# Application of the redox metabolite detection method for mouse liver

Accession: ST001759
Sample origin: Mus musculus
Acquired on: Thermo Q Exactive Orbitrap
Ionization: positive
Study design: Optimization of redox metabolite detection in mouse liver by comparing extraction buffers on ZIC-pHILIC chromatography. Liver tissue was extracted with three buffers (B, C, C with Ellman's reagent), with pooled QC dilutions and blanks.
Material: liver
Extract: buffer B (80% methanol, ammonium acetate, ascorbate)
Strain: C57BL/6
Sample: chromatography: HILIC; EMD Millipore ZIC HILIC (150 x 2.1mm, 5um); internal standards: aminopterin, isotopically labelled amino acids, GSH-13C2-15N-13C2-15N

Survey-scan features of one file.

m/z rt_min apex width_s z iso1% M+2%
933.228 14.45 6.2e4 8 - - -
177.162 14.45 3.4e4 27 - - -
191.128 14.45 2.9e4 36 - - -
550.217 14.45 2.5e4 21 - - -
137.025 14.45 2.0e4 15 - - -
168.138 14.47 2.6e4 35 - - -
437.345 14.47 2.1e4 12 - - -
835.311 14.50 4.4e4 14 - - -
225.196 14.50 2.4e4 30 - - -
111.117 14.50 2.0e4 11 - - -
721.405 14.52 6.4e4 11 - - -
138.074 14.52 3.6e4 35 - - -
221.017 14.52 2.2e4 33 - - -
835.152 14.55 3.1e4 23 - - -
408.272 14.57 2.5e4 21 - - -
177.113 14.57 2.5e4 8 - - -
156.102 14.57 2.5e4 14 - - -
220.925 14.57 2.1e4 8 - - -
74.098 14.60 6.7e4 27 - - -
409.183 14.60 3.3e4 51 - - -
256.983 14.62 2.2e4 9 - - -
100.039 14.62 2.0e4 15 - - -
236.897 14.65 6.1e4 148 - - -
177.086 14.65 3.9e4 84 - - -
218.984 14.65 2.9e4 84 - - -
140.959 14.65 2.9e4 146 - - -
131.086 14.65 2.7e4 118 - - -
238.898 14.65 2.2e4 14 - - -
124.041 14.67 2.6e4 45 - - -
212.986 14.70 2.7e4 20 - - -
111.055 14.70 2.3e4 38 - - -
141.066 14.70 2.0e4 9 - - -
184.130 14.70 2.0e4 11 - - -
126.055 14.72 5.9e4 364 - - -
98.984 14.72 4.8e4 42 - - -
476.394 14.72 3.3e4 89 - - -
190.050 14.72 3.2e4 203 - - -
161.093 14.72 2.4e4 81 - - -
90.055 14.72 2.3e4 84 - - -
348.070 14.72 2.2e4 18 - - -
380.337 14.72 2.0e4 23 - - -
435.300 14.75 3.7e4 118 - - -
572.488 14.75 3.4e4 98 - - -
444.332 14.75 3.1e4 125 - - -
437.345 14.75 2.4e4 11 - - -
164.107 14.75 2.1e4 15 - - -
118.065 14.75 1.9e4 30 - - -
184.124 14.77 6.6e4 23 - - -
327.252 14.77 2.6e4 18 - - -
448.290 14.82 3.1e4 98 - - -
350.326 14.82 2.9e4 80 - - -
312.167 14.82 2.7e4 24 - - -
177.213 14.82 2.5e4 15 - - -
239.932 14.82 2.3e4 53 - - -
176.136 14.82 2.2e4 27 - - -
180.044 14.82 2.1e4 33 - - -
137.984 14.85 5.0e4 246 - - -
229.235 14.85 3.4e4 199 - - -
176.122 14.87 4.9e4 26 - - -
378.900 14.87 3.4e4 15 - - -
468.389 14.87 2.4e4 45 - - -
570.457 14.87 2.2e4 35 - - -
200.201 14.87 2.0e4 39 - - -
139.018 14.90 1.4e5 30 - - -
197.009 14.90 3.4e4 210 - - -
185.154 14.90 3.0e4 143 - - -
215.164 14.90 2.5e4 21 - - -
163.112 14.90 2.5e4 9 - - -
394.352 14.90 2.4e4 38 - - -
266.915 14.90 2.3e4 23 - - -
159.157 14.90 2.1e4 15 - - -
99.080 14.90 2.0e4 11 - - -
171.959 14.92 3.3e4 103 - - -
126.091 14.92 2.2e4 44 - - -
177.142 14.95 1.4e5 15 - - -
177.157 14.95 1.4e5 42 - - -
280.105 14.95 3.4e4 312 - - -
244.191 14.95 2.9e4 100 - - -
204.087 14.95 2.8e4 63 - - -
239.128 14.95 2.8e4 14 - - -
75.094 14.95 2.6e4 26 - - -
111.117 14.95 2.5e4 106 - - -
231.159 14.95 2.2e4 21 - - -
121.101 14.95 2.1e4 17 - - -
164.136 14.95 2.0e4 12 - - -
210.112 14.95 2.0e4 14 - - -
220.920 14.97 3.3e4 107 - - -
550.217 14.97 2.3e4 44 - - -
222.113 14.97 2.3e4 77 - - -
237.170 14.97 2.1e4 32 - - -
223.096 14.97 2.0e4 9 - - -
203.956 15.00 6.1e4 53 - - -
188.129 15.00 2.7e4 26 - - -
84.044 15.00 2.4e4 33 - - -
99.055 15.00 1.9e4 30 - - -
177.157 15.02 1.3e5 21 - - -
125.037 15.02 2.3e4 9 - - -
177.113 15.02 2.0e4 8 - - -
123.080 15.05 2.1e4 11 - - -
116.002 15.07 2.9e4 118 - - -
